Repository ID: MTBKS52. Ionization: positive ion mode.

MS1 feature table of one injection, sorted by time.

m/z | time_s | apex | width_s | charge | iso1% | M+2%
159.957 | 649 | 1.1e1 | 5 | - | - | -
111.521 | 650 | 3.8e1 | 13 | - | - | -
137.970 | 650 | 7.1e0 | 7 | - | - | -
142.996 | 651 | 1.1e1 | 4 | - | - | -
147.956 | 651 | 9.1e0 | 3 | - | - | -
129.038 | 651 | 9.1e0 | 6 | - | - | -
153.970 | 652 | 1.0e1 | 3 | - | - | -
304.896 | 652 | 6.1e0 | 3 | - | - | -
129.060 | 653 | 7.1e0 | 3 | - | - | -
126.974 | 653 | 5.1e0 | 3 | - | - | -
165.982 | 654 | 1.2e1 | 4 | - | - | -
149.948 | 654 | 9.4e0 | 5 | - | - | -
100.512 | 655 | 3.7e1 | 6 | - | - | -
172.981 | 655 | 2.1e1 | 6 | - | - | -
159.976 | 656 | 2.0e1 | 5 | - | - | -
130.970 | 657 | 6.4e1 | 7 | - | - | -
101.042 | 657 | 8.6e0 | 7 | - | - | -
143.961 | 657 | 3.5e1 | 6 | - | - | -
112.521 | 657 | 2.2e1 | 3 | - | - | -
159.967 | 657 | 1.6e1 | 4 | - | - | -
110.522 | 657 | 1.2e1 | 8 | - | - | -
165.991 | 659 | 1.2e1 | 6 | - | - | -
113.017 | 660 | 2.3e1 | 6 | - | - | -
119.057 | 660 | 6.1e0 | 4 | - | - | -
184.989 | 660 | 7.2e1 | 7 | - | - | -
156.967 | 661 | 1.8e1 | 8 | - | - | -
113.969 | 662 | 3.4e1 | 5 | - | - | -
185.992 | 662 | 9.1e0 | 4 | - | - | -
243.886 | 662 | 7.8e0 | 5 | - | - | -
142.987 | 663 | 1.4e1 | 4 | - | - | -
110.525 | 664 | 1.1e1 | 5 | - | - | -
186.960 | 664 | 6.6e1 | 3 | - | - | -
102.014 | 664 | 7.1e0 | 5 | - | - | -
467.765 | 665 | 3.0e0 | 6 | - | - | -
111.982 | 667 | 1.2e1 | 4 | - | - | -
143.038 | 667 | 5.1e0 | 6 | - | - | -
143.965 | 667 | 3.4e1 | 4 | - | - | -
520.365 | 668 | 3.0e1 | 3 | - | - | -
110.020 | 668 | 7.4e1 | 98 | - | - | -
141.961 | 668 | 6.5e1 | 4 | - | - | -
